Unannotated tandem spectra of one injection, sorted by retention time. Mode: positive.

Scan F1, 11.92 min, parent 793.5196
335.1653 (999)
74.0971 (310)
376.1917 (109)

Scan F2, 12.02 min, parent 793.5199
335.1650 (999)
74.0970 (359)
376.1921 (115)
357.1468 (52)
303.3332 (48)

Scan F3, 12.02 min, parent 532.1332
357.1473 (999)
74.0971 (152)
129.9879 (67)
62.9823 (55)

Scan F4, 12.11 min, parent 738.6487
738.6478 (999)
457.3768 (600)
74.0971 (176)
457.4482 (42)
82.0700 (35)
474.8985 (24)

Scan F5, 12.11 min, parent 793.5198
335.1652 (999)
74.0971 (376)
376.1921 (118)
357.1459 (56)
303.3179 (48)

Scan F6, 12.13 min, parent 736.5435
74.0971 (999)
357.1465 (207)
57.0707 (130)
358.1508 (54)
495.2686 (54)
383.1384 (51)
64.9781 (42)
263.2013 (41)

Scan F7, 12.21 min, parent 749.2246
749.2244 (999)
614.1326 (675)
357.1476 (190)
646.1194 (133)
599.1033 (71)
74.0972 (50)
627.1378 (32)
303.3469 (31)
691.2985 (28)

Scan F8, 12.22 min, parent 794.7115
794.7115 (999)
513.4393 (472)
335.1637 (143)
74.0969 (98)
336.1661 (85)
303.3325 (52)
513.5208 (31)
357.1468 (30)
57.0474 (23)
685.0813 (22)
676.6172 (21)
195.9305 (19)

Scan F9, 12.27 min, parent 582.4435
74.0971 (999)
357.1453 (146)
303.3297 (146)
255.8343 (50)
521.5501 (48)
575.1597 (47)
82.0254 (41)

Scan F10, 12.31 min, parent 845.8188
210.1854 (999)
74.0970 (485)
227.2120 (256)
491.4579 (82)
474.4321 (50)
75.1006 (50)

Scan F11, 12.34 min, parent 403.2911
74.0970 (999)
183.1623 (112)
82.9455 (103)
80.9487 (83)
113.9406 (52)
248.7392 (51)
170.9346 (50)
182.0489 (48)

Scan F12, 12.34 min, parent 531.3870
531.3874 (999)
74.0971 (131)
357.1493 (104)
349.1785 (47)
194.2277 (44)
156.9222 (41)

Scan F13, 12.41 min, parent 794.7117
794.7093 (999)
513.4398 (457)
74.0969 (119)
303.3339 (63)
335.1645 (44)
342.1230 (43)
689.8419 (41)
177.0030 (40)
552.7183 (40)
89.9105 (36)

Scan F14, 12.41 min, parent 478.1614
371.1628 (999)
74.0969 (142)
412.1871 (67)
303.3169 (50)
129.9871 (46)
273.7436 (41)

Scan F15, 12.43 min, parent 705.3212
371.1624 (999)
357.1474 (905)
217.1193 (258)
74.0971 (249)
705.3179 (113)
412.1884 (97)
303.3273 (87)
357.1006 (68)
398.1734 (59)
90.9768 (47)

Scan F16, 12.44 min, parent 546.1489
371.1624 (999)
74.0971 (155)
129.9872 (51)
62.9825 (46)
412.1875 (42)

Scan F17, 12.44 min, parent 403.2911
74.0971 (999)
80.9484 (121)
303.3151 (105)
183.1627 (94)
82.9455 (87)
90.9774 (65)
269.0244 (56)
92.0013 (53)

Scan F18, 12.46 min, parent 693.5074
74.0970 (999)
156.1747 (503)
157.1781 (133)
371.1616 (60)

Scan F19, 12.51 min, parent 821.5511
349.1812 (999)
74.0970 (474)
390.2058 (102)
371.1651 (68)
124.0456 (44)
507.1740 (41)
87.0015 (40)

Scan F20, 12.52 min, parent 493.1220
357.1474 (999)
413.3230 (242)
303.3254 (122)
398.1744 (54)

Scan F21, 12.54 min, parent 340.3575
340.3560 (999)
57.0705 (98)
88.0759 (95)
74.0604 (65)
71.0860 (63)
102.0915 (61)
85.1012 (50)
303.3186 (46)
91.0580 (40)
303.3533 (35)
130.1225 (33)
74.0968 (32)

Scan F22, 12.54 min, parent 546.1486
371.1627 (999)
74.0970 (146)
412.1890 (76)
62.9824 (48)
129.9875 (46)
411.1542 (44)

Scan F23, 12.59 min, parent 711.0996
371.1631 (999)
439.1511 (238)
303.3172 (113)
90.9772 (71)
371.2160 (59)
303.3528 (53)
74.0971 (52)
412.1870 (51)

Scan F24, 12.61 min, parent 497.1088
371.1626 (999)
80.9485 (130)
217.8303 (107)
371.2162 (54)
412.1889 (48)

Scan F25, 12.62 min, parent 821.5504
349.1811 (999)
74.0971 (406)
390.2066 (194)
303.3186 (122)
371.1596 (43)

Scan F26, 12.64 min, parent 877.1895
541.1199 (999)
467.1052 (267)
62.9824 (230)
74.0970 (214)
359.0556 (192)
615.1375 (150)
433.0744 (148)
371.1609 (141)
137.0006 (105)
211.0191 (97)
129.9873 (73)
292.2995 (64)
239.8088 (63)
116.9141 (58)
149.0047 (57)
119.0670 (53)

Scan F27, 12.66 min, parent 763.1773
763.1768 (999)
91.0578 (162)
371.1628 (153)
167.0555 (88)
301.0590 (85)
73.0472 (80)
357.1488 (65)
302.0586 (62)
300.0647 (61)
299.0620 (57)
226.9495 (47)
463.9697 (43)
483.4243 (40)
361.0282 (38)
223.8338 (37)
74.0971 (36)
169.0527 (36)

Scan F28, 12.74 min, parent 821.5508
349.1804 (999)
74.0971 (400)
390.2070 (115)
103.0172 (45)
326.1286 (44)
177.9583 (42)

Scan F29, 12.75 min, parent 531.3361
303.3262 (999)
349.1805 (878)
74.0970 (710)
90.9773 (369)
259.9955 (337)
217.1443 (306)
356.3835 (300)
249.8166 (299)

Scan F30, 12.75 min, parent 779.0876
371.1625 (999)
439.1475 (258)
218.1429 (97)
90.9771 (94)
412.1865 (82)
218.1674 (75)
74.0972 (61)
96.9093 (53)
303.3314 (53)
527.3255 (46)

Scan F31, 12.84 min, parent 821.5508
349.1805 (999)
74.0971 (332)
390.2076 (116)
303.3087 (81)
303.3460 (77)
57.0705 (47)
473.0460 (43)

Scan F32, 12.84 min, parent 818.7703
200.1646 (999)
168.1383 (404)
74.0969 (105)
371.1628 (87)
218.8636 (84)
464.4097 (55)
432.3839 (46)
372.1652 (43)
303.3311 (43)

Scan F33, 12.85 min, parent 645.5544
645.5541 (999)
364.2826 (189)
373.1615 (133)
371.1633 (125)
303.3376 (104)
240.1561 (95)
129.9880 (66)
613.5278 (58)
90.9773 (55)
238.1616 (46)
416.1417 (43)
579.9247 (42)
435.7335 (42)
636.5605 (41)
105.9151 (40)
113.9923 (39)
122.0975 (38)
54.9363 (37)

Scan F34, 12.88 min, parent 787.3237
371.1627 (999)
719.3379 (223)
217.1861 (137)
217.2112 (89)
303.3316 (84)
412.1873 (53)
74.0969 (42)

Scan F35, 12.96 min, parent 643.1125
371.1627 (999)
439.1502 (107)
90.9770 (102)

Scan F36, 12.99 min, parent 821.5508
349.1809 (999)
74.0970 (337)
390.2070 (132)
303.3390 (50)

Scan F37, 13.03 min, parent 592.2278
74.0971 (999)
217.2393 (117)
57.0706 (113)

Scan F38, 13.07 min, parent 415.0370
344.9765 (999)
91.0579 (940)
73.0475 (548)
114.0739 (142)
415.0369 (141)
367.9929 (82)
326.9656 (63)
357.1493 (57)

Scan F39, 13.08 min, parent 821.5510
349.1812 (999)
74.0971 (334)
217.1277 (229)
390.2080 (143)
303.3456 (52)
303.3126 (50)
821.5599 (42)
329.8191 (40)

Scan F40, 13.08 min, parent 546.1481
371.1627 (999)
412.1890 (56)
74.0970 (41)
62.9823 (40)

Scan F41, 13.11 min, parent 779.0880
371.1629 (999)
439.1494 (196)
218.0205 (142)
90.9771 (84)
371.2168 (55)
303.3285 (52)
507.1423 (42)

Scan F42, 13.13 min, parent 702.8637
226.9514 (999)
90.9772 (831)
158.9643 (725)
371.1631 (700)
129.9875 (157)
373.1643 (86)
439.1594 (72)
165.1733 (64)
526.6649 (64)
82.9457 (63)
62.0028 (60)
527.8032 (60)
80.9482 (56)

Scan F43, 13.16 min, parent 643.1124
371.1624 (999)
439.1503 (149)
90.9772 (114)
412.1885 (49)

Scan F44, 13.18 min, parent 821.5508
349.1810 (999)
74.0970 (338)
303.3331 (115)
390.2082 (110)
371.1601 (56)
303.2188 (48)
333.6783 (48)
235.9392 (46)

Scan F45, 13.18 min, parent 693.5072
74.0971 (999)
216.7732 (325)
371.1637 (136)
90.9772 (77)
80.9482 (73)
226.9523 (66)
303.3144 (64)
303.3459 (63)
131.0863 (49)
304.8872 (43)
216.9242 (43)

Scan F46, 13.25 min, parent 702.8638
226.9516 (999)
90.9772 (681)
158.9643 (650)
371.1634 (430)
129.9876 (92)
373.1661 (67)
265.9636 (59)
431.1241 (49)
104.1420 (45)

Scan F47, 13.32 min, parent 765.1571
765.1554 (999)
303.3284 (111)
357.1477 (91)
224.0213 (50)
85.0158 (50)
55.9529 (44)
90.9771 (43)

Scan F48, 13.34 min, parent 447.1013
311.1265 (999)
142.9387 (469)
90.9774 (122)

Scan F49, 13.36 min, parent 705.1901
705.1901 (999)
357.1486 (120)
371.1634 (119)
303.3165 (83)
74.0970 (81)
58.9086 (29)
210.1241 (25)
54.0438 (21)

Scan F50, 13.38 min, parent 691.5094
74.0971 (999)
371.1637 (120)
303.3283 (109)

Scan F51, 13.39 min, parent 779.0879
371.1628 (999)
439.1509 (165)
218.0538 (162)
90.9769 (118)
303.3302 (59)
379.1130 (46)

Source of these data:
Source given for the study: environmental samples
Acquired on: Q Exactive HF
Preparation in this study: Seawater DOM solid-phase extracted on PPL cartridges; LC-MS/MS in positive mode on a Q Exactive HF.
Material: seawater dissolved organic matter
Extract: PPL solid-phase extraction
Setting: incubation experiment E2
Method: LC-MS/MS positive mode, Q Exactive HF
Dataset: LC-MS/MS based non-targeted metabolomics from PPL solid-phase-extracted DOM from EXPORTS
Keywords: DOM, LC-MS/MS
MassIVE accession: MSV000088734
